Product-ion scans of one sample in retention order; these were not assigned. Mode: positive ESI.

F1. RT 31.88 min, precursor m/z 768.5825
mass,Intensity
199.195,572
199.809,68
227.240,1000
227.911,74
359.361,39
709.776,43
751.735,100

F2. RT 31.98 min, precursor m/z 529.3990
mass,Intensity
341.143,114
365.364,87
425.416,90
445.465,124
447.429,85
451.297,118
455.452,177
466.449,101
467.468,97
469.501,174
473.458,680
483.858,147
484.655,151
485.417,86
487.680,145
493.581,154
501.554,113
510.952,358
511.652,1000
512.537,564
520.560,97
521.255,85

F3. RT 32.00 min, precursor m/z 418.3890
mass,Intensity
95.050,51
113.098,344
131.105,1000
132.176,39
360.292,39
372.427,43
373.379,37
400.437,249
401.387,87

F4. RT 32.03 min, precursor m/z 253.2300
mass,Intensity
165.169,36
180.222,525
182.138,56
193.241,37
195.188,283
196.248,1000
197.056,36
210.229,52
211.145,128
236.262,646
237.088,38

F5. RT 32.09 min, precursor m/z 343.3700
mass,Intensity
124.117,484
125.136,510
129.842,241
137.105,313
201.212,467
217.272,494
238.230,221
243.254,979
259.315,613
271.321,359
283.323,1000
288.829,229
301.339,620
308.324,308
312.855,602
314.807,338
324.948,445

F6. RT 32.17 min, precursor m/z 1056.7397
mass,Intensity
227.210,1000
227.865,103
271.250,38
359.338,67
487.446,33
531.523,39
813.761,31
1039.946,283

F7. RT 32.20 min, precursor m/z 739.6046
mass,Intensity
216.152,99
298.363,87
399.436,974
473.365,95
560.530,91
607.655,130
641.865,85
645.707,86
648.561,131
654.459,200
663.851,130
665.857,532
679.653,218
680.868,133
681.570,224
683.639,101
703.866,108
704.718,131
709.798,152
721.853,1000
722.593,127
728.097,205

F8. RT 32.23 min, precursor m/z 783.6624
mass,Intensity
95.086,73
146.982,1000
147.986,120
161.826,70
184.073,578
185.078,159
232.736,60
250.846,59
316.714,77
348.938,66
380.937,66
578.522,310
599.489,74
600.500,575
660.370,62
709.967,72
724.486,170

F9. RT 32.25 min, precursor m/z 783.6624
mass,Intensity
425.445,101
457.366,71
599.798,69
600.812,125
605.606,74
653.601,58
691.613,53
698.389,99
707.884,45
709.810,82
722.796,66
723.705,283
724.703,1000
725.745,238
727.767,46
739.769,44
741.021,54
747.610,79
753.475,76
765.800,398
766.785,56
775.078,99

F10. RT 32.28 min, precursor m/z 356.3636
mass,Intensity
99.885,39
133.109,49
199.233,39
227.241,98
232.233,68
241.304,31
245.277,293
270.331,38
271.330,41
282.344,43
302.318,53
339.388,1000
340.381,349
341.166,44
348.416,42

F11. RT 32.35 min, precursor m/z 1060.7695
mass,Intensity
227.267,1000
228.256,73
271.303,120
359.309,134
403.408,31
817.843,38
1043.066,35
1044.038,192

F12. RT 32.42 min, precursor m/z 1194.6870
mass,Intensity
303.049,822
594.578,313
606.323,464
608.405,349
795.802,379
796.433,423
803.157,606
809.599,1000
950.817,507
963.882,355
1032.717,410
1058.052,440
1065.910,505
1074.934,979
1083.234,440
1092.961,524
1109.347,518
1126.831,728
1137.258,709
1166.920,456
1176.861,629
1177.736,454

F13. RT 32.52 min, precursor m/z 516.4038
mass,Intensity
91.875,317
109.101,806
135.081,366
165.164,320
205.158,602
209.154,524
233.154,1000
251.164,800
325.311,593
345.211,537
349.157,377
404.208,708
404.311,614
422.805,289
460.266,509
469.249,370

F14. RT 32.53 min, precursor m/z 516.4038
mass,Intensity
139.096,32
228.288,32
327.371,39
345.371,77
389.468,56
431.288,76
435.743,44
439.491,72
442.485,51
453.464,102
456.488,63
457.476,80
460.461,222
470.464,45
471.486,1000
472.232,78
480.445,59
486.548,38
497.831,93
498.565,385
499.492,335
507.466,45

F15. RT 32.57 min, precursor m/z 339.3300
mass,Intensity
95.117,35
111.142,39
137.115,42
149.197,41
163.170,32
193.233,35
279.338,36
283.277,65
303.378,287
321.396,1000

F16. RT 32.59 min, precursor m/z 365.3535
mass,Intensity
111.105,362
123.116,1000
135.129,364
151.173,520
155.139,739
161.182,344
183.211,455
197.214,694
207.107,669
211.132,503
221.209,541
319.300,502
346.689,450

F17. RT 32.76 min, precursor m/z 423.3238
mass,Intensity
137.131,38
153.193,61
177.229,53
311.194,58
365.426,131
366.431,69
367.432,259
381.446,201
382.390,1000
383.156,46
393.668,48
404.786,341
406.472,228

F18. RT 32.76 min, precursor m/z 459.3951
mass,Intensity
91.054,257
134.002,172
134.986,47
137.046,140
158.002,86
175.028,368
212.237,544
213.241,67
339.325,247
340.329,123
347.141,45
366.409,1000
367.412,255
403.205,66

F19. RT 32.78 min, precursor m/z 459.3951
mass,Intensity
137.006,61
175.018,201
366.669,124
385.443,52
399.329,134
400.343,118
401.433,177
403.377,990
404.164,66
417.473,106
424.458,68
441.531,1000
442.402,252

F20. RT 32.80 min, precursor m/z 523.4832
mass,Intensity
239.183,58
384.472,32
477.581,56
481.516,35
485.550,124
487.532,201
488.577,33
491.791,49
505.530,1000
506.521,238
507.399,44

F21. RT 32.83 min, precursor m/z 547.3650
mass,Intensity
391.066,39
404.735,39
406.480,36
434.518,112
435.470,38
473.558,42
485.548,38
487.367,225
488.536,38
489.472,117
490.465,70
491.413,42
501.771,87
505.463,59
511.305,135
512.449,53
514.600,206
515.588,462
516.566,37
528.595,288
529.587,1000
530.530,301

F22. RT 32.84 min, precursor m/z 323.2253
mass,Intensity
137.162,1000
139.174,502
151.199,656
155.077,421
191.241,238
225.283,568
263.308,864
266.239,683
279.308,228
281.333,542
294.350,235

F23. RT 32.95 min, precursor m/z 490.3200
mass,Intensity
223.978,91
265.063,34
321.124,228
322.128,326
377.187,411
378.190,1000
433.249,42
434.253,287
490.315,71

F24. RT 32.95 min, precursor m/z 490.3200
mass,Intensity
377.431,31
378.366,66
433.468,306
434.444,1000
473.540,148

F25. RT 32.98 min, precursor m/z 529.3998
mass,Intensity
285.108,36
303.130,41
311.343,43
359.719,51
381.072,34
444.306,42
466.484,56
469.450,97
471.560,108
473.533,453
482.583,41
483.579,61
484.552,68
485.261,40
493.082,33
493.757,56
494.742,50
496.514,40
497.430,48
510.723,690
511.654,1000
512.484,130

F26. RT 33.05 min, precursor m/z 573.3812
mass,Intensity
289.064,91
385.375,68
409.467,94
431.179,85
470.670,62
474.502,108
499.609,77
510.348,125
514.677,60
515.613,217
516.712,113
517.584,130
522.662,96
526.563,50
527.603,69
537.715,177
538.635,95
540.756,60
541.544,98
554.646,336
555.612,1000
556.621,263

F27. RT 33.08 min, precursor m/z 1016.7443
mass,Intensity
271.299,416
309.364,39
359.367,573
403.342,117
447.539,78
491.426,78
535.622,32
579.527,63
623.750,47
667.838,49
710.658,71
711.486,35
773.875,125
817.860,48
981.025,43
998.294,74
999.185,271
999.991,1000

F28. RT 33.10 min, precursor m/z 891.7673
mass,Intensity
323.298,33
607.615,1000
706.874,75
793.812,32
804.898,138
831.633,32
833.155,48
834.064,31
855.812,61
856.975,41
857.849,48
873.881,276
874.880,88

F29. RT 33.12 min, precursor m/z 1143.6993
mass,Intensity
532.107,250
659.588,523
725.650,237
779.752,550
800.763,321
801.378,295
837.813,259
850.785,350
852.067,363
859.700,338
873.809,266
965.872,282
993.122,388
994.287,269
998.809,220
1036.969,240
1054.020,279
1069.128,242
1085.313,250
1093.637,660
1112.792,335
1125.975,1000

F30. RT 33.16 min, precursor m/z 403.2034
mass,Intensity
347.259,1000
347.890,67
385.470,131
386.397,31

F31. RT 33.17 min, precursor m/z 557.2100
mass,Intensity
340.139,97
538.563,98
539.663,285
540.370,1000

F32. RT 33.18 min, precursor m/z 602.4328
mass,Intensity
497.658,38
504.676,40
515.520,1000
516.599,58
527.868,36
539.615,31
544.670,59
545.746,33
546.731,40
551.280,31
556.832,43
557.752,56
566.469,34
567.675,62
570.726,37
583.709,166
584.737,318
585.577,139
593.246,53

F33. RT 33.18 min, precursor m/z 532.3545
mass,Intensity
361.369,178
399.467,97
420.437,94
469.518,207
470.803,89
473.469,99
474.501,217
475.529,364
476.495,816
487.669,169
488.795,172
489.540,115
495.661,88
496.953,126
497.688,192
498.574,93
500.704,124
504.506,125
513.991,561
514.806,1000
515.613,506
523.845,203

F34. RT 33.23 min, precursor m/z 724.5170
mass,Intensity
196.200,35
199.245,47
210.262,1000
227.228,61
255.289,54
599.729,56
600.751,50
625.793,210
626.776,123
630.742,37
665.691,30
681.743,67
705.757,47
706.705,103
707.742,61

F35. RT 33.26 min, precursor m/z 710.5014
mass,Intensity
195.091,179
196.184,1000
569.626,62
652.662,48
674.783,32
691.754,41
692.773,86

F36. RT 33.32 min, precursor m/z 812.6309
mass,Intensity
120.966,160
184.073,317
207.998,1000
605.549,286
627.531,112

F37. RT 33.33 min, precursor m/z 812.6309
mass,Intensity
184.182,144
208.015,698
454.341,53
514.611,54
515.524,1000
528.420,62
605.830,790
627.794,686
670.760,50
671.698,75
710.761,64
714.811,440
725.704,892
735.747,60
752.824,78
753.693,368
754.794,225
769.130,67
778.080,51
794.770,234
795.680,86
812.628,431

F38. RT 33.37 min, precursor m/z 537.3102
mass,Intensity
281.113,75
282.133,110
283.340,54
477.528,37
504.244,315
518.896,76
520.158,1000

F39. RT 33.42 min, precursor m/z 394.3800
mass,Intensity
137.180,33
139.112,35
242.292,34
263.317,37
331.373,45
335.752,75
348.710,42
358.671,121
376.461,1000
377.415,325

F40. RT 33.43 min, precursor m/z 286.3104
mass,Intensity
169.187,63
172.191,32
174.209,38
178.809,55
189.207,32
202.254,39
222.134,65
225.129,31
241.096,30
269.291,1000

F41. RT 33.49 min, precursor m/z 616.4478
mass,Intensity
461.655,104
476.705,149
502.746,140
503.604,395
504.655,191
515.373,245
517.582,468
518.690,193
529.586,318
530.808,115
531.478,202
553.477,237
556.616,233
557.560,110
558.596,297
559.455,113
571.563,270
581.686,109
598.559,1000
599.620,906
600.628,138
607.757,202

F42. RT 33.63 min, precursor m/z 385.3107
mass,Intensity
189.157,112
217.221,1000
218.005,46
273.258,30

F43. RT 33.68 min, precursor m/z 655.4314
mass,Intensity
227.243,168
301.229,84
509.585,114
535.667,148
543.543,169
557.669,88
570.385,267
579.630,100
581.334,126
583.759,95
595.506,246
596.604,130
597.651,369
599.604,365
609.089,90
610.828,272
611.816,93
617.691,141
619.725,104
637.094,342
637.740,1000
638.621,841

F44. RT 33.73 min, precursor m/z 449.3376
mass,Intensity
123.136,30
151.174,46
233.288,36
375.454,81
376.325,33
389.456,139
393.436,80
403.706,49
405.651,32
421.500,54
430.691,68
431.523,1000
432.493,109

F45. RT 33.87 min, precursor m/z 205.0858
mass,Intensity
95.033,323
99.941,80
104.144,69
135.171,690
145.069,276
146.998,586
164.080,166
187.198,1000

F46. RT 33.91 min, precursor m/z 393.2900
mass,Intensity
114.143,257
136.134,52
137.147,57
149.056,632
150.058,653
151.076,461
155.102,50
165.186,129
167.133,144
168.083,122
169.096,69
207.119,48
231.161,40
251.283,40
262.310,253
263.263,158
266.260,33
271.320,38
279.333,252
280.254,667
281.252,1000
376.370,212

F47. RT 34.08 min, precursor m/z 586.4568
mass,Intensity
404.455,90
455.490,86
469.276,112
499.588,247
501.478,340
502.452,120
523.613,356
526.557,209
527.497,129
528.449,294
529.332,91
530.608,500
540.760,106
541.602,168
545.109,110
551.739,129
554.666,115
568.756,1000
569.667,673
573.309,83
577.490,126
578.168,110

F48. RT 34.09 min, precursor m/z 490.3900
mass,Intensity
273.163,220
329.255,70
391.386,140
434.377,58
455.435,109
471.703,36
472.692,180
473.514,1000

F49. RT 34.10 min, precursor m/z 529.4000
mass,Intensity
109.101,76
132.845,66
151.146,77
186.034,63
208.993,64
214.854,69
262.918,91
300.909,1000
318.920,319
343.927,178
355.928,509
361.937,175
417.218,319
421.026,65
427.237,95
455.229,124
455.267,105
463.880,236
470.877,103
473.281,499
488.884,245
506.890,76

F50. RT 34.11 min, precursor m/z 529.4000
mass,Intensity
369.008,61
399.399,43
400.474,51
407.496,32
412.762,85
417.684,71
426.226,39
427.374,50
441.480,37
444.328,93
453.539,78
454.700,47
470.379,59
472.838,106
474.357,41
483.672,113
485.476,45
493.032,36
493.702,70
494.583,59
511.498,1000
512.612,521

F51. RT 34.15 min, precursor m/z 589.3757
mass,Intensity
449.415,84
477.573,240
504.494,91
512.142,85
517.716,97
526.604,252
527.595,75
529.453,339
530.667,372
531.563,247
532.911,83
533.549,81
544.653,278
545.570,79
553.660,122
554.643,81
557.603,113
559.497,80
570.560,95
571.651,1000
572.662,160
580.975,110

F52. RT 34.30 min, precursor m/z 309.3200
mass,Intensity
141.138,1000
171.210,696
189.196,543
209.218,904
210.035,478
212.263,848
221.918,883

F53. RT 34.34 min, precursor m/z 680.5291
mass,Intensity
199.203,688
227.249,1000
227.969,44
662.551,86
663.636,123

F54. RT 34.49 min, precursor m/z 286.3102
mass,Intensity
135.163,31
195.194,54
223.133,109
243.155,71
244.181,137
254.165,35
255.205,44
269.275,1000
269.926,167
270.923,45

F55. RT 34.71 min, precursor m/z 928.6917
mass,Intensity
227.274,1000
227.941,154
271.337,46
359.349,64
910.848,37
911.948,89

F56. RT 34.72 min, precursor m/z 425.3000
mass,Intensity
99.104,126
140.069,80
219.159,114
233.198,74
267.334,39
285.326,51
313.246,76
323.401,68
341.335,219
369.333,1000
397.460,72
407.478,324

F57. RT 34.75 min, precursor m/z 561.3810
mass,Intensity
429.418,50
445.666,75
447.679,57
459.474,73
475.705,66
485.660,90
497.812,70
498.566,47
501.477,264
502.754,69
504.526,90
505.518,79
515.588,156
516.604,294
519.623,86
522.727,51
525.645,145
526.622,47
529.834,63
542.745,243
543.657,1000
544.523,216

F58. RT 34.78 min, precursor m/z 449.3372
mass,Intensity
123.159,318
135.161,108
139.920,70
229.243,202
285.348,108
317.671,89
375.656,227
379.651,90
385.853,73
386.756,104
390.219,135
393.459,1000
395.726,68
405.487,179
407.440,142
414.650,76
417.678,135
419.460,89
421.682,224
432.522,290
433.259,143

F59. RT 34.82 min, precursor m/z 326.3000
mass,Intensity
88.080,813
109.134,1000
112.119,191
250.224,214
264.750,206
269.120,725
295.188,469
299.157,225

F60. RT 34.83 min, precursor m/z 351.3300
mass,Intensity
95.103,139
97.133,137
109.086,299
111.129,244
123.109,422
137.138,424
141.151,188
151.148,334
153.193,120
169.167,151
179.190,473
197.233,356
211.232,420
221.282,532
225.273,626
235.261,406
239.287,503
249.302,651
253.315,727
267.323,1000
277.337,140
334.391,205

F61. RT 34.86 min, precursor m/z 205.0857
mass,Intensity
95.117,162
123.129,120
123.852,34
135.040,67
137.099,60
145.058,105
149.068,1000
164.111,303
177.211,186
187.191,448
188.207,123

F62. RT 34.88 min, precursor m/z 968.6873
mass,Intensity
171.138,117
227.200,1000
283.263,126

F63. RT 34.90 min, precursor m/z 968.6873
mass,Intensity
227.237,1000
283.353,247
951.205,38
951.931,121

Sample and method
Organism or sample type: Homo sapiens
Instrument: LTQ Orbitrap Velos
Preparation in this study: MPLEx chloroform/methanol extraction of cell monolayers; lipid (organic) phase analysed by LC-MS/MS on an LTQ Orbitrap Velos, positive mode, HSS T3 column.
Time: 48 h
Treatment: mock infection
Material: primary human airway epithelial cells
Method: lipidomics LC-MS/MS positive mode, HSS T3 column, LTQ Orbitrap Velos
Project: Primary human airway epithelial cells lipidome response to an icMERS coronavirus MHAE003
